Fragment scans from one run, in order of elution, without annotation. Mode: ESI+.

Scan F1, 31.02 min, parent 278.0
mass_to_charge = [278.1, 276.3, 276.1];
RelativeIntensity = [100, 2, 22];

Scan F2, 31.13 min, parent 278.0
mass_to_charge = [278.2, 278.0, 276.2];
RelativeIntensity = [21, 100, 77];

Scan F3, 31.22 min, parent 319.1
mass_to_charge = [319.1, 318.1];
RelativeIntensity = [100, 49];

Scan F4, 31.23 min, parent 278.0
mass_to_charge = [278.2, 278.1, 276.1];
RelativeIntensity = [10, 64, 100];

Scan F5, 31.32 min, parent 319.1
mass_to_charge = [319.1, 317.1];
RelativeIntensity = [57, 100];

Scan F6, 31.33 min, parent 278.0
mass_to_charge = [278.3, 278.0, 276.1];
RelativeIntensity = [70, 100, 98];

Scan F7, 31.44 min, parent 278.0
mass_to_charge = [278.2, 278.0, 276.1];
RelativeIntensity = [62, 100, 39];

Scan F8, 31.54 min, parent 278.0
mass_to_charge = [278.1, 276.3, 276.2, 275.4];
RelativeIntensity = [100, 3, 16, 13];

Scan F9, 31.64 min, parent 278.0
mass_to_charge = [278.3, 278.1, 276.3, 275.4];
RelativeIntensity = [1, 100, 4, 8];

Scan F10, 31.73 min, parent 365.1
mass_to_charge = [365.2, 363.2];
RelativeIntensity = [100, 6];

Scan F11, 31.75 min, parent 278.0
mass_to_charge = [278.3, 278.1, 276.3];
RelativeIntensity = [16, 100, 16];

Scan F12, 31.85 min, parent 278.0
mass_to_charge = [278.2, 276.3];
RelativeIntensity = [100, 17];

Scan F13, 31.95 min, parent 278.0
mass_to_charge = [278.1, 276.1];
RelativeIntensity = [100, 12];

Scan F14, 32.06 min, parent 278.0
mass_to_charge = [278.1, 276.1];
RelativeIntensity = [100, 38];

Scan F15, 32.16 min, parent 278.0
mass_to_charge = [278.1, 277.7, 276.2];
RelativeIntensity = [100, 58, 96];

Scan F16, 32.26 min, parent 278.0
mass_to_charge = [278.1, 277.7, 276.2];
RelativeIntensity = [100, 42, 97];

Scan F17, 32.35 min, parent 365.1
mass_to_charge = [365.4, 365.1, 363.3, 362.1];
RelativeIntensity = [19, 100, 13, 4];

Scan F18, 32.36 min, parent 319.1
mass_to_charge = [319.2, 317.2];
RelativeIntensity = [100, 60];

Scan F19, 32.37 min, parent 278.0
mass_to_charge = [278.1, 276.2, 276.0];
RelativeIntensity = [100, 68, 37];

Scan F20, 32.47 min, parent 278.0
mass_to_charge = [278.2, 278.1, 276.2, 276.0];
RelativeIntensity = [14, 100, 44, 35];

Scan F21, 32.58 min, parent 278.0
mass_to_charge = [278.2, 276.2];
RelativeIntensity = [100, 39];

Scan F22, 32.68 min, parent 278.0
mass_to_charge = [278.2, 276.1];
RelativeIntensity = [100, 67];

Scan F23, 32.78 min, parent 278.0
mass_to_charge = [278.2, 276.1];
RelativeIntensity = [100, 61];

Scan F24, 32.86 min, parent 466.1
mass_to_charge = [466.2, 464.4, 405.3];
RelativeIntensity = [27, 100, 11];

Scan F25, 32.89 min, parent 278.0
mass_to_charge = [278.1, 276.1, 275.8];
RelativeIntensity = [100, 73, 32];

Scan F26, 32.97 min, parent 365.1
mass_to_charge = [365.4, 365.1, 363.6];
RelativeIntensity = [37, 100, 29];

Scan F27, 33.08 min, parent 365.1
mass_to_charge = [365.3, 365.2, 363.2];
RelativeIntensity = [29, 100, 7];

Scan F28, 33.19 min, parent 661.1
mass_to_charge = [627.2, 613.8, 587.4, 585.2, 555.4, 456.2, 439.3, 433.4, 415.2, 413.2, 405.3, 401.1, 397.3, 393.1, 383.2, 365.2, 353.1, 347.2, 345.1, 343.0, 329.1, 319.3, 308.1, 297.2, 267.2, 233.0, 223.0, 193.3];
RelativeIntensity = [42, 71, 69, 52, 40, 46, 74, 49, 53, 43, 44, 52, 40, 100, 55, 88, 58, 40, 46, 48, 72, 46, 49, 52, 47, 67, 60, 91];

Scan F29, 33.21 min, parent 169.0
mass_to_charge = [151.5, 151.1, 150.1, 147.9, 141.6, 141.1, 127.2, 124.1, 123.7, 123.3, 113.2, 111.3, 110.2, 109.8, 109.4, 108.5, 107.8, 107.5, 83.6, 81.8];
RelativeIntensity = [6, 41, 5, 1, 1, 17, 4, 1, 4, 34, 5, 5, 3, 19, 100, 2, 1, 6, 3, 3];

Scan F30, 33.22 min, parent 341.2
mass_to_charge = [341.2, 338.8, 323.0, 322.1, 304.7, 293.1, 292.2, 287.1, 281.4, 267.2, 265.2, 253.1, 247.9, 239.3, 237.1, 235.1, 209.5, 209.0, 196.9, 193.1, 189.1, 183.2, 177.1, 135.4, 133.1, 123.3, 121.2, 113.1];
RelativeIntensity = [100, 9, 19, 52, 9, 19, 8, 9, 8, 9, 9, 28, 10, 11, 7, 8, 7, 79, 11, 19, 8, 25, 18, 8, 15, 7, 9, 13];

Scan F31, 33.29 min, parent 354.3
mass_to_charge = [354.3, 336.3, 335.2, 333.4, 332.7, 332.2, 331.7, 331.3, 320.4, 314.3, 313.7, 313.2, 295.2, 293.2, 279.1, 267.1, 265.1, 249.2, 247.1, 235.1, 216.9, 209.1, 197.1, 195.9, 141.1, 123.4, 113.2, 99.4];
RelativeIntensity = [18, 2, 10, 2, 2, 2, 13, 100, 1, 1, 1, 9, 8, 1, 2, 2, 2, 1, 2, 3, 1, 2, 1, 1, 2, 2, 1, 2];

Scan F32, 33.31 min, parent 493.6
mass_to_charge = [475.7, 475.3, 460.3, 458.2, 457.3, 435.2, 429.0, 423.3, 419.2, 418.2, 415.2, 406.4, 375.2, 361.3, 345.1, 323.2, 286.0, 285.1, 283.1, 271.1, 255.0, 237.2, 211.0, 207.1, 205.1, 197.0, 179.1, 151.1];
RelativeIntensity = [15, 89, 18, 31, 25, 14, 15, 16, 97, 14, 23, 19, 36, 43, 21, 16, 22, 46, 26, 100, 25, 16, 38, 27, 19, 20, 24, 15];

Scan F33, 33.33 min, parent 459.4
mass_to_charge = [442.2, 441.2, 430.2, 423.2, 401.1, 399.2, 385.1, 373.2, 345.2, 328.0, 325.2, 311.5, 311.1, 299.1, 276.9, 271.1, 269.0, 253.0, 251.0, 237.1, 224.9, 211.0, 208.9, 197.0, 191.1, 181.0, 179.1, 151.2];
RelativeIntensity = [36, 78, 24, 37, 23, 27, 100, 25, 19, 20, 25, 22, 71, 22, 20, 74, 48, 59, 19, 41, 19, 35, 21, 61, 19, 29, 22, 25];

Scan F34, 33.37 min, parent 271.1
mass_to_charge = [220.9, 213.3, 197.6, 197.2, 137.2, 124.5, 124.1, 123.2];
RelativeIntensity = [48, 3, 5, 66, 22, 8, 100, 84];

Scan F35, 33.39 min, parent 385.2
mass_to_charge = [353.6, 353.2, 311.1, 310.1, 255.1, 254.6, 254.2, 239.5, 239.1, 209.2, 179.2];
RelativeIntensity = [5, 65, 11, 15, 17, 9, 100, 5, 54, 24, 8];

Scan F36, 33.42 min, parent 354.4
mass_to_charge = [354.4, 336.3, 335.6, 335.3, 334.1, 333.3, 332.6, 332.2, 331.7, 331.3, 317.1, 313.6, 313.2, 295.2, 293.2, 291.0, 268.2, 267.1, 266.0, 235.1, 223.6, 183.1, 175.1, 172.1, 165.1, 157.2, 123.3, 77.7];
RelativeIntensity = [29, 4, 6, 17, 2, 4, 3, 9, 19, 100, 5, 7, 28, 8, 4, 2, 2, 2, 2, 2, 2, 3, 3, 2, 4, 2, 5, 2];

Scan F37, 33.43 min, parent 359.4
mass_to_charge = [359.7, 359.3, 343.1, 342.4, 341.8, 341.3, 335.4, 332.3, 331.7, 331.3, 330.2, 329.2, 323.1, 322.3, 311.3, 295.2, 285.1, 283.2, 272.3, 271.0, 255.1, 252.9, 252.3, 229.2, 211.1, 209.1, 197.0];
RelativeIntensity = [14, 100, 1, 1, 1, 4, 1, 1, 1, 6, 1, 1, 1, 1, 1, 1, 2, 1, 1, 2, 1, 1, 1, 1, 1, 1, 1];

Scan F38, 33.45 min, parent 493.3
mass_to_charge = [475.5, 475.2, 458.3, 457.3, 439.3, 429.1, 420.1, 419.2, 415.2, 405.1, 404.3, 403.1, 399.1, 361.1, 359.1, 345.1, 327.1, 295.3, 287.1, 285.1, 271.1, 267.1, 255.1, 225.1, 211.2, 197.1, 193.1, 169.2];
RelativeIntensity = [23, 83, 29, 38, 24, 18, 29, 100, 17, 22, 21, 22, 21, 19, 23, 60, 20, 18, 19, 32, 75, 19, 34, 22, 29, 20, 17, 38];

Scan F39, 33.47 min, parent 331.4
mass_to_charge = [331.7, 331.3, 313.8, 313.3, 312.2, 295.3, 275.2, 229.2];
RelativeIntensity = [18, 100, 1, 13, 4, 2, 1, 2];

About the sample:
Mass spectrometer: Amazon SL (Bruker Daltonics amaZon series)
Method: LC-MS/MS MRM positive mode, ion trap
Run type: blank
Dataset: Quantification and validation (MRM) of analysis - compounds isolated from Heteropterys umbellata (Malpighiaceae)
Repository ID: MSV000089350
